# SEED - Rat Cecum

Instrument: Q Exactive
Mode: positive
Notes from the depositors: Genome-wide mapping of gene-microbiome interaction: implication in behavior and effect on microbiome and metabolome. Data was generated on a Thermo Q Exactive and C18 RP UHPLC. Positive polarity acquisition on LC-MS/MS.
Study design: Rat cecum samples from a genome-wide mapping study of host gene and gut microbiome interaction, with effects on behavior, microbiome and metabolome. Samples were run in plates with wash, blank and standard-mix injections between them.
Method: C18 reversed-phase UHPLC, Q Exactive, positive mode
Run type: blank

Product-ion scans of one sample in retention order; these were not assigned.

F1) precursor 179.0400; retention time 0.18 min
m/z = 102.948 119.049 120.982 135.045 138.993 155.975
Rel. Int. = 39 82 48 20 1000 109

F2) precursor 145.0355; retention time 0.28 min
m/z = 62.930 84.960 97.008 103.956 115.954 117.970 118.968 121.966 122.019 133.965
Rel. Int. = 95 236 65 69 73 62 176 603 1000 96

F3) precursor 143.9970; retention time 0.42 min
m/z = 84.960 97.008 102.970 116.002 116.972 120.024 120.965 120.981 121.966 122.019
Rel. Int. = 1000 55 165 41 218 125 94 44 170 456

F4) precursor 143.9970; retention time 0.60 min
m/z = 84.960 97.008 102.948 102.970 116.972 120.024 120.965 120.981 121.966 122.019
Rel. Int. = 1000 76 40 157 87 144 48 63 240 493

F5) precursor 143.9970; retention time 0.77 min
m/z = 62.930 84.960 97.008 98.097 102.970 116.972 120.024 120.981 121.966 122.019
Rel. Int. = 40 1000 70 42 186 56 163 48 186 442

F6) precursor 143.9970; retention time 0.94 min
m/z = 78.997 84.960 97.008 98.097 102.970 116.972 120.024 120.981 121.966 122.019
Rel. Int. = 20 1000 65 26 165 42 137 51 204 429

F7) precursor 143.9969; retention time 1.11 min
m/z = 84.960 97.007 102.970 116.972 120.024 120.981 121.966 122.019 134.012
Rel. Int. = 1000 61 202 37 148 51 155 389 29

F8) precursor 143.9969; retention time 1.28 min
m/z = 84.960 97.008 98.096 102.970 103.956 116.972 120.024 120.981 121.966 122.019
Rel. Int. = 1000 56 22 179 23 35 177 47 216 465

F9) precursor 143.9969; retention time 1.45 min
m/z = 84.960 97.008 102.970 103.956 116.002 120.024 120.981 121.966 122.019 134.013
Rel. Int. = 1000 56 177 22 38 105 45 174 350 45

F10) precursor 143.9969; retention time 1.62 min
m/z = 62.929 84.960 97.008 102.970 103.956 120.024 120.981 121.966 122.019
Rel. Int. = 25 1000 63 155 21 181 52 223 495

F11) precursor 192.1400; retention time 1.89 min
m/z = 58.066 84.928 105.070 133.065 192.138
Rel. Int. = 383 32 181 1000 991

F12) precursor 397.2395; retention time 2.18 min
m/z = 56.029 61.932 68.962 165.837 172.218 379.226 379.314 389.226 397.238
Rel. Int. = 31 29 37 38 38 163 86 42 1000

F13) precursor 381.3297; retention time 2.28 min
m/z = 58.920 113.016 129.048 131.027 145.043 347.288 363.319 365.300 381.329
Rel. Int. = 8 11 185 44 259 19 61 43 1000

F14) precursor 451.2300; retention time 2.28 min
m/z = 62.868 63.430 67.620 73.065 79.299 114.819 166.222 195.293 395.167 451.230
Rel. Int. = 16 18 14 249 14 18 18 20 105 1000

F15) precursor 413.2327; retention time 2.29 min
m/z = 125.021 133.155 159.840 167.068 209.117 241.122 367.244 395.221 413.234
Rel. Int. = 259 64 61 69 89 67 135 275 1000

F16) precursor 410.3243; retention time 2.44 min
m/z = 54.085 69.045 69.070 95.015 145.042 203.782 299.701 410.324
Rel. Int. = 14 29 20 19 23 20 19 1000

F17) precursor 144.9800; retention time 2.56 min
m/z = 62.929 103.956 121.966 144.982
Rel. Int. = 179 143 1000 50

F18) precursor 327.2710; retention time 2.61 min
m/z = 69.070 77.006 81.070 83.086 95.016 95.086 97.101 109.032 113.026 327.272
Rel. Int. = 38 204 35 36 1000 33 42 26 31 239

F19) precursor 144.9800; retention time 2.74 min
m/z = 62.929 103.956 121.966 144.982
Rel. Int. = 184 127 1000 50

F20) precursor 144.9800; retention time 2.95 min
m/z = 62.929 103.956 121.966 144.982
Rel. Int. = 179 138 1000 47

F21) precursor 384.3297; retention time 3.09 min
m/z = 74.042 92.053 384.330
Rel. Int. = 12 101 1000

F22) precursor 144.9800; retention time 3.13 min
m/z = 62.930 103.956 121.966 144.982
Rel. Int. = 151 117 1000 48

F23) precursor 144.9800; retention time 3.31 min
m/z = 62.930 103.956 121.966 144.982
Rel. Int. = 175 136 1000 53

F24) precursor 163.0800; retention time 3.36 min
m/z = 105.034 106.037 113.964 131.974
Rel. Int. = 1000 44 46 25

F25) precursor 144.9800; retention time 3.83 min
m/z = 62.929 103.956 121.966 144.982
Rel. Int. = 176 122 1000 52

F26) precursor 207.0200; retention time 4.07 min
m/z = 115.964 133.975 156.991 165.991 184.001
Rel. Int. = 1000 251 39 82 124

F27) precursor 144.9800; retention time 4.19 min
m/z = 62.929 103.956 120.964 121.966 144.982
Rel. Int. = 171 135 21 1000 54

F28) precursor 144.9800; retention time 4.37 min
m/z = 62.929 103.956 121.966 144.982
Rel. Int. = 214 147 1000 45

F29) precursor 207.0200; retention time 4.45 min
m/z = 115.964 116.972 133.975 156.991 165.991 184.001
Rel. Int. = 1000 38 275 44 86 115

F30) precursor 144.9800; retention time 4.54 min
m/z = 62.929 103.956 120.965 121.966 144.982
Rel. Int. = 171 132 28 1000 59

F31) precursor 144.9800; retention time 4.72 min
m/z = 62.929 103.956 120.965 121.966 144.982
Rel. Int. = 186 133 21 1000 54

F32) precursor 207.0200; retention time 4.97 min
m/z = 115.964 116.972 133.975 156.990 165.991 184.001
Rel. Int. = 1000 27 267 53 107 111

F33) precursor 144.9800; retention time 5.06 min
m/z = 62.929 103.956 120.965 121.966 144.982
Rel. Int. = 172 112 25 1000 42

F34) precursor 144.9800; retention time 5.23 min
m/z = 62.929 103.956 120.965 121.966 144.982
Rel. Int. = 182 146 43 1000 46

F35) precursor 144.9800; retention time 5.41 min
m/z = 62.929 103.956 120.965 121.966 144.982
Rel. Int. = 167 120 26 1000 49

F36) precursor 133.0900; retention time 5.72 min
m/z = 89.002 89.060 90.001 98.007 99.006 105.070 106.065 117.959 123.964 124.076
Rel. Int. = 535 1000 138 252 38 35 37 149 39 40

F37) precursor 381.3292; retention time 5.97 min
m/z = 90.977 99.068 129.048 145.043 147.022 284.130 363.322 379.149 381.330
Rel. Int. = 20 19 172 202 24 21 37 23 1000

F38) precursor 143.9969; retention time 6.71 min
m/z = 62.929 79.018 84.960 97.008 102.970 103.955 120.024 120.981 121.966 122.019
Rel. Int. = 111 62 1000 111 163 89 262 51 836 677

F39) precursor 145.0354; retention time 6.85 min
m/z = 62.930 84.960 97.008 103.956 121.966 122.019
Rel. Int. = 102 154 63 75 548 1000

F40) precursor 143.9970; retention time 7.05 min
m/z = 62.930 84.960 97.007 102.949 102.970 103.956 120.024 120.981 121.966 122.019
Rel. Int. = 79 1000 101 24 163 54 173 61 401 627

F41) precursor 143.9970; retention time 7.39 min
m/z = 62.930 84.960 97.008 102.970 103.956 120.024 120.981 121.966 122.019
Rel. Int. = 62 1000 65 150 41 207 55 345 603

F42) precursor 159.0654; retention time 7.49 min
m/z = 55.935 57.034 72.937 90.948 113.964 117.959 128.951 131.974 135.945 146.961
Rel. Int. = 437 179 754 456 1000 207 446 565 214 202

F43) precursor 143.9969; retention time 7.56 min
m/z = 62.929 84.960 97.008 102.970 103.955 116.972 120.024 120.981 121.966 122.019
Rel. Int. = 55 1000 72 180 64 26 173 52 311 618

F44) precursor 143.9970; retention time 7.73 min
m/z = 62.929 79.018 84.960 97.007 102.970 103.956 120.024 120.981 121.966 122.019
Rel. Int. = 41 25 1000 73 185 41 191 56 220 488

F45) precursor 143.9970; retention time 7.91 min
m/z = 62.930 84.960 97.008 102.970 103.956 120.024 120.981 121.966 122.019
Rel. Int. = 53 1000 77 186 25 176 54 260 585

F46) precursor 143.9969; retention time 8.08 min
m/z = 56.965 62.930 84.960 97.008 102.970 120.024 120.981 121.966 122.019
Rel. Int. = 35 41 1000 60 143 192 43 186 490

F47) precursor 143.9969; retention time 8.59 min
m/z = 84.960 97.007 102.970 120.024 120.981 121.966 122.019
Rel. Int. = 1000 89 147 216 43 221 521

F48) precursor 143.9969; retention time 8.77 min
m/z = 78.997 84.960 97.008 102.970 103.956 120.024 120.981 121.966 122.019
Rel. Int. = 36 1000 64 135 21 206 51 189 498

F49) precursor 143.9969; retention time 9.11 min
m/z = 62.929 84.960 97.008 102.970 120.024 120.981 121.966 122.019
Rel. Int. = 37 1000 77 164 196 55 204 522

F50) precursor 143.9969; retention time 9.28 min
m/z = 62.929 84.960 97.008 102.970 120.024 120.981 121.966 122.019
Rel. Int. = 44 1000 91 165 244 68 250 571

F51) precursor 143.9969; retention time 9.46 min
m/z = 62.929 84.960 97.008 102.970 120.024 120.981 121.966 122.019
Rel. Int. = 35 1000 88 189 239 61 241 537

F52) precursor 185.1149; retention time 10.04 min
m/z = 58.066 79.021 84.960 93.037 102.970 116.002 143.997 162.008 163.115 185.115
Rel. Int. = 69 50 786 62 137 46 73 181 191 1000

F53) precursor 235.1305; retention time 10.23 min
m/z = 57.070 203.960 211.941 235.131
Rel. Int. = 48 47 55 1000

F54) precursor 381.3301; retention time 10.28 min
m/z = 53.007 107.999 120.964 129.048 145.043 197.924 235.059 253.850 363.315 381.329
Rel. Int. = 44 50 66 286 260 58 55 67 73 1000

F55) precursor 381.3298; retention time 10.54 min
m/z = 129.048 145.043 153.067 237.300 363.318 381.329
Rel. Int. = 183 201 15 15 30 1000

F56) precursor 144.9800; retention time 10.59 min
m/z = 62.929 103.956 121.966 144.982
Rel. Int. = 189 134 1000 53

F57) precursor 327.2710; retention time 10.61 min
m/z = 69.070 77.006 81.070 83.086 95.016 118.032 206.888 309.259 310.309 327.274
Rel. Int. = 24 246 52 26 1000 22 22 22 192 221

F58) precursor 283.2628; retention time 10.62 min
m/z = 57.070 69.070 71.086 81.070 83.086 95.085 97.101 109.101 135.117 283.261
Rel. Int. = 564 230 546 475 201 917 410 562 246 1000

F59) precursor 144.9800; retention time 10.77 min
m/z = 62.929 103.956 121.966 144.982
Rel. Int. = 173 136 1000 49

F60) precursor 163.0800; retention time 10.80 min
m/z = 72.937 82.029 105.034 106.037 113.964 131.974
Rel. Int. = 27 25 1000 40 133 29

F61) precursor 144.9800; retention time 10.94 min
m/z = 62.929 103.956 121.966 144.982
Rel. Int. = 186 129 1000 47

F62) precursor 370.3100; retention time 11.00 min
m/z = 78.037 82.942 110.129 136.043 302.988 370.314
Rel. Int. = 336 45 42 58 56 1000

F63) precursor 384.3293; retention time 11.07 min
m/z = 92.053 131.088 187.971 193.192 202.044 307.894 309.818 367.795 384.330
Rel. Int. = 126 22 21 22 20 21 24 22 1000

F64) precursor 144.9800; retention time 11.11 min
m/z = 62.929 103.956 121.966 144.982
Rel. Int. = 172 133 1000 47

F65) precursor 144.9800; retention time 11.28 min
m/z = 62.929 103.956 121.966 144.982
Rel. Int. = 172 132 1000 46

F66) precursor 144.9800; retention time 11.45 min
m/z = 62.930 103.956 121.966 144.982
Rel. Int. = 173 135 1000 48

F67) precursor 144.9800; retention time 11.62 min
m/z = 62.929 103.956 121.966 144.982
Rel. Int. = 195 127 1000 47

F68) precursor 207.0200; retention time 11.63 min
m/z = 115.964 116.972 133.975 156.991 165.992 184.002
Rel. Int. = 1000 39 294 47 67 141

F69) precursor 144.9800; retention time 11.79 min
m/z = 62.929 103.956 120.965 121.966 144.982
Rel. Int. = 180 129 22 1000 47

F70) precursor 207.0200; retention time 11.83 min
m/z = 115.964 116.972 133.975 156.991 165.991 184.002
Rel. Int. = 1000 39 275 35 72 131

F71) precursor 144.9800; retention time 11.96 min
m/z = 62.929 103.956 120.965 121.966 144.982
Rel. Int. = 150 125 20 1000 48
